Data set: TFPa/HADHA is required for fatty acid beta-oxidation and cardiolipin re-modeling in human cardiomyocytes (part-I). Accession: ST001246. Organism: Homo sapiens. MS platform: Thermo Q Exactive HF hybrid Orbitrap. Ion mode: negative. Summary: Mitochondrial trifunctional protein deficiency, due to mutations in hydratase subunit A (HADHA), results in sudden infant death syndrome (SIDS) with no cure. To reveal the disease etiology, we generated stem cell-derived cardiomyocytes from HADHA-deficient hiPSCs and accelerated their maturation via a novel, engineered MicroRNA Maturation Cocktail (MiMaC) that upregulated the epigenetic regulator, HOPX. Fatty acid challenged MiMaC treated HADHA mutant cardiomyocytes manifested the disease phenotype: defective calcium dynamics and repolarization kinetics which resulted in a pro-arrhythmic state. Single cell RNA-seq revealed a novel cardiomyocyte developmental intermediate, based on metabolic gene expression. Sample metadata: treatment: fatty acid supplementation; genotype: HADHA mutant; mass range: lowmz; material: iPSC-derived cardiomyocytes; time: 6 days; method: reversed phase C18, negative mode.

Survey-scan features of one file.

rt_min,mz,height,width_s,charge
11.32,394.2631,6.0e5,19,-
11.32,919.7113,1.2e5,4,-
11.32,439.2838,1.2e5,7,-
11.33,160.9785,1.3e5,9,-
11.35,208.3500,1.4e5,6,-
11.35,508.3498,1.2e5,6,1
11.35,110.0347,1.2e5,2,-
11.35,116.9196,2.0e5,22,-
11.37,212.9258,2.5e5,3,-
11.37,211.2278,2.4e5,5,-
11.37,226.9627,1.2e5,10,-
11.39,212.0160,6.8e5,5,-
11.39,102.9307,2.6e5,20,-
11.39,192.9578,1.7e5,4,-
11.40,220.0197,2.2e5,20,-
11.40,216.9335,1.5e5,3,-
11.40,104.9527,1.2e5,3,-
11.41,128.0341,1.4e5,2,-
11.42,212.0215,4.2e5,2,-
11.42,373.0104,1.5e5,3,-
11.43,493.3599,1.8e5,15,-
11.43,178.9421,1.5e5,6,-
11.43,369.1590,1.2e5,6,-
11.44,407.1913,1.2e5,3,-
11.46,150.0008,2.8e5,34,-
11.46,141.0224,1.2e5,6,-
11.47,305.0231,2.1e5,13,-
11.47,819.6410,2.0e5,11,-
11.47,157.9697,1.2e5,4,-
11.48,215.0918,1.3e5,2,-
11.49,116.9333,1.6e5,2,-
11.49,212.9278,1.9e5,6,-
11.50,156.9800,5.3e5,26,-
11.50,116.9196,2.0e5,6,-
11.50,158.9381,1.8e5,16,-
11.51,223.0197,4.5e5,85,-
11.51,208.3505,1.4e5,8,-
11.53,212.1333,7.8e5,6,-
11.53,144.0267,1.6e5,7,-
11.53,311.2956,1.7e5,2,-
11.53,145.0502,1.3e5,5,-
11.54,128.0034,2.9e5,32,-
11.54,820.6433,1.7e5,11,-
11.54,297.2797,1.2e5,4,-
11.55,344.9791,4.7e5,7,-
11.55,118.0398,3.5e5,45,-
11.55,379.1976,3.1e5,8,-
11.55,465.3257,2.9e5,9,-
11.55,383.1746,2.8e5,10,1
11.55,351.2517,2.8e5,3,-
11.55,365.2672,2.3e5,6,-
11.55,391.1981,2.2e5,6,-
11.55,323.2205,2.2e5,6,-
11.55,185.0813,2.1e5,2,-
11.55,140.9849,2.0e5,7,-
11.55,122.0347,2.0e5,13,-
11.55,294.1794,1.9e5,2,-
11.55,395.1920,1.7e5,3,-
11.55,273.1345,1.7e5,6,-
11.55,128.0341,1.5e5,2,-
11.55,349.2413,1.5e5,2,-
11.55,248.9604,1.5e5,7,-
11.55,407.2833,1.4e5,2,-
11.55,558.3295,1.4e5,2,-
11.55,289.1293,1.3e5,7,-
11.55,391.1478,1.3e5,4,-
11.55,405.2129,1.3e5,2,-
11.55,615.5397,1.3e5,2,-
11.55,252.9473,1.3e5,10,-
11.55,384.9720,1.2e5,6,-
11.55,578.4171,1.2e5,6,-
11.55,287.1146,1.2e5,3,-
11.55,142.9952,1.1e5,2,-
11.55,449.2393,1.1e5,4,-
11.56,298.1299,3.3e5,11,-
11.56,333.1555,3.0e5,8,-
11.56,256.0829,2.1e5,11,-
11.56,240.1057,1.7e5,5,-
11.56,407.1921,1.6e5,7,-
11.56,338.9621,1.6e5,8,-
11.56,363.2025,1.6e5,5,-
11.56,172.9570,1.4e5,4,-
11.56,337.2361,2.5e5,8,-
11.56,363.2575,2.4e5,11,-
11.56,412.9669,1.5e5,7,-
11.56,133.0508,1.4e5,3,-
11.56,208.3536,1.3e5,7,-
11.56,359.0311,1.2e5,5,-
11.56,391.4355,1.2e5,4,-
11.56,375.1659,1.1e5,4,-
11.56,140.9795,1.1e5,6,-
11.57,212.0899,4.2e5,70,-
11.57,197.0480,2.4e5,5,-
11.57,212.9251,1.8e5,4,-
11.57,211.2289,1.8e5,4,-
11.57,141.0473,1.4e5,8,-
11.58,209.0040,4.3e5,91,-
11.58,156.9898,2.0e5,15,-
11.58,246.0612,1.9e5,6,-
11.58,115.0752,1.7e5,6,-
11.58,141.0091,1.4e5,4,-
11.58,172.9933,1.2e5,4,-
11.58,319.1399,1.1e5,7,-
11.59,255.0726,3.5e5,7,-
11.59,291.0438,1.9e5,10,-
11.59,316.9844,1.9e5,7,-
11.59,148.0506,1.5e5,6,-
11.59,469.2658,1.4e5,7,-
11.59,187.0968,1.3e5,5,-
11.59,125.0420,1.3e5,5,-
11.59,403.1973,1.3e5,5,-
11.59,226.0539,1.2e5,3,-
11.60,269.0883,8.0e5,7,-
11.60,166.0320,7.7e5,7,-
11.60,276.9916,7.1e5,9,-
11.60,316.1040,6.5e5,9,-
11.60,141.0521,6.2e5,6,-
11.60,394.2878,3.5e5,6,-
11.60,241.1078,3.2e5,7,-
11.60,113.0595,3.0e5,6,-
11.60,341.1279,2.1e5,5,-
11.60,209.0665,1.7e5,6,-
11.60,121.0395,1.7e5,7,-
11.60,375.2026,1.7e5,5,-
11.60,334.9504,1.7e5,5,-
11.60,274.1813,1.6e5,3,-
11.60,352.9780,1.6e5,3,-
11.60,331.1764,1.6e5,3,-
11.60,508.3760,1.6e5,3,-
11.60,243.1236,1.5e5,6,-
11.60,321.1554,1.4e5,7,-
11.60,453.2345,1.3e5,7,-
11.60,299.1500,1.3e5,6,-
11.60,300.1269,1.2e5,3,-
11.60,338.1977,1.2e5,8,-
11.60,258.0800,1.2e5,6,-
11.60,169.0861,1.1e5,2,-
11.60,234.9755,7.8e5,245,-
11.60,291.0074,5.0e5,20,-
11.60,358.9948,4.6e5,7,-
11.60,379.2691,4.4e5,26,1
11.60,194.9879,3.8e5,28,-
11.60,337.3115,3.1e5,6,-
11.60,155.0007,3.0e5,28,-
11.60,102.9555,2.7e5,40,-
11.60,373.0106,2.6e5,6,-
11.60,317.1607,2.4e5,9,-
11.60,259.1187,2.1e5,6,-
11.60,305.1605,2.1e5,6,-
11.60,239.0592,1.8e5,3,-
11.60,426.9821,1.7e5,5,-
11.60,345.1558,1.7e5,4,-
11.60,273.9788,1.7e5,13,-
11.60,352.2129,1.6e5,4,-
11.60,199.1698,1.5e5,15,-
11.60,421.2083,1.4e5,4,-
11.60,419.2290,1.4e5,3,-
11.60,154.9951,1.3e5,3,-
11.60,165.0401,1.2e5,3,-
11.60,433.2441,1.2e5,3,-
11.61,212.0934,2.7e5,17,-
11.61,141.0455,1.5e5,5,-
11.61,347.1710,1.4e5,7,-
11.62,120.0555,3.2e5,50,-
11.62,256.9591,1.6e5,8,-
11.62,320.9348,1.6e5,6,-
11.62,587.5083,1.2e5,6,-
11.63,262.9762,6.5e5,8,-
11.63,277.0281,2.6e5,11,-
11.63,143.0200,2.2e5,18,-
11.63,302.9687,1.7e5,2,-
11.63,135.0347,1.7e5,17,-
11.63,263.0126,1.4e5,6,-
11.63,129.9746,3.4e5,40,-
11.63,330.9636,2.8e5,8,-
11.63,212.0993,1.6e5,6,-
11.63,137.0597,1.2e5,2,-
11.64,507.3749,4.1e5,55,-
11.64,141.0223,1.5e5,9,-
11.64,173.0814,1.2e5,8,-
11.65,141.0521,4.8e5,29,-
11.65,129.0546,1.7e5,9,-
11.65,215.8962,1.6e5,6,-
11.65,208.3531,1.4e5,8,-
11.66,119.9457,6.5e5,9,-
11.66,405.3040,3.1e5,85,-
11.66,114.9350,2.3e5,6,-
11.66,144.0268,1.7e5,3,-
11.66,266.9631,1.4e5,4,-
11.68,212.0156,6.3e5,5,-
11.71,212.0966,1.7e5,5,-
11.72,116.9196,2.5e5,10,-
11.72,220.0197,2.4e5,33,-
11.73,192.9578,1.4e5,7,-
11.73,208.3500,1.2e5,4,-
11.73,212.1337,5.8e5,2,1
11.73,329.1911,1.4e5,6,-
11.73,122.0348,1.3e5,6,-
11.74,391.4328,1.2e5,5,-
11.74,331.1764,1.2e5,4,-
